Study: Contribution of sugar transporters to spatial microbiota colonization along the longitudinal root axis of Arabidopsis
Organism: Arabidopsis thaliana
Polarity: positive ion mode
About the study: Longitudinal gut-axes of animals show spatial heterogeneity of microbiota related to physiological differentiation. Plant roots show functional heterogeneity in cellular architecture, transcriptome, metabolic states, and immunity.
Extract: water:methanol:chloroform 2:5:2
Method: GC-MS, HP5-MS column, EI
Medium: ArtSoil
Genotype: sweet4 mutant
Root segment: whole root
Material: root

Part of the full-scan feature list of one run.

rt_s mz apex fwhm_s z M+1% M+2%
938 201.1 6.2e4 2 1 18 7
938 285.2 3.8e4 2 1 25 7
938 269.2 3.4e4 2 1 26 -
938 116.0 3.0e4 2 - - -
938 83.1 2.8e4 2 - - -
938 95.1 2.6e4 2 - - -
938 81.1 2.3e4 2 - - -
938 187.1 2.3e4 2 - - -
938 185.1 2.2e4 2 1 16 -
938 243.2 2.2e4 2 1 24 9
938 98.1 2.2e4 2 - - -
938 159.1 2.1e4 2 1 21 9
938 143.0 1.9e4 2 - - -
938 134.0 1.8e4 2 - - -
938 67.0 1.7e4 2 - - -
938 171.1 1.5e4 2 - - -
938 71.1 1.5e4 2 - - -
938 229.1 1.4e4 2 - - -
938 111.1 1.4e4 2 - - -
938 61.0 1.4e4 2 1 9 8
956 189.1 1.6e4 3 - - -
956 259.1 2.4e4 3 1 27 -
960 258.1 1.3e5 2 1 22 6
960 159.0 5.0e4 2 1 15 -
960 243.1 3.7e4 2 1 23 -
965 322.1 2.1e4 5 - - -
965 205.1 4.5e4 5 - - -
965 307.1 1.5e4 5 - - -
965 103.0 4.0e4 5 1 12 8
965 319.2 2.8e4 5 1 31 25
965 207.0 2.1e4 7 - - -
966 117.0 1.7e4 4 - - -
966 133.0 1.5e4 6 - - -
966 73.1 1.6e5 5 1 9 -
966 217.1 1.5e5 5 - - -
966 218.1 4.1e4 6 - - -
966 129.0 2.9e4 4 - - -
966 219.1 1.6e4 6 - - -
966 189.0 1.4e4 4 - - -
966 361.2 1.0e5 2 1 31 19
966 169.0 2.2e4 2 1 17 -
966 271.1 2.0e4 2 1 26 29
966 243.1 1.9e4 2 1 26 29
966 204.1 6.7e4 3 - - -
966 191.1 2.2e4 3 1 19 11
974 73.1 1.4e5 2 1 10 -
974 103.0 1.9e4 2 1 14 -
974 305.1 2.0e5 2 1 29 16
974 217.1 1.9e5 2 1 21 10
974 318.1 1.1e5 2 - - -
974 191.1 1.0e5 2 1 18 10
974 265.1 4.8e4 2 1 25 14
974 319.1 4.7e4 2 - - -
974 204.1 4.4e4 3 - - -
974 129.1 2.3e4 2 - - -
974 133.0 2.1e4 2 - - -
974 432.2 1.9e4 2 - - -
974 320.1 1.9e4 2 - - -
974 367.2 1.9e4 2 1 31 24
974 433.2 1.7e4 2 1 45 22
974 291.1 1.4e4 2 1 31 -
975 221.1 2.0e4 3 1 25 17
976 355.1 2.6e4 2 1 36 23
976 232.1 1.4e4 2 1 27 8
986 319.1 2.0e4 2 1 33 17
1014 314.3 3.4e4 2 1 26 7
1018 333.1 3.1e4 2 1 29 18
1023 73.1 3.6e5 2 1 11 -
1023 75.0 2.6e5 2 1 7 8
1023 133.0 8.4e4 2 - - -
1023 69.1 5.4e4 2 - - -
1023 83.1 3.7e4 2 - - -
1023 95.1 3.0e4 2 - - -
1023 98.1 2.7e4 2 - - -
1023 81.1 2.6e4 2 - - -
1023 143.0 2.2e4 2 - - -
1023 71.1 2.1e4 2 - - -
1023 171.1 1.9e4 2 1 18 -
1023 72.1 1.6e4 2 - - -
1023 84.1 1.5e4 2 - - -
1023 341.3 7.7e5 2 1 27 8
1023 117.0 6.6e5 2 1 10 4
1023 132.0 3.7e5 2 - - -
1023 129.0 2.6e5 2 1 13 -
1023 145.1 2.5e5 2 1 14 -
1023 356.3 1.0e5 2 1 29 8
1023 131.0 9.7e4 2 - - -
1023 201.1 8.8e4 2 - - -
1023 313.3 4.9e4 2 1 28 -
1023 297.3 4.4e4 1 1 25 -
1023 97.1 3.6e4 2 - - -
1023 116.1 3.5e4 2 - - -
1023 185.1 3.2e4 2 1 15 -
1023 257.2 3.1e4 1 1 25 7
1023 187.1 3.1e4 2 - - -
1023 159.1 2.6e4 2 1 18 7
1023 134.0 2.2e4 2 - - -
1023 67.1 2.0e4 2 - - -
1023 111.1 2.0e4 2 - - -
1023 243.2 1.6e4 2 - - -
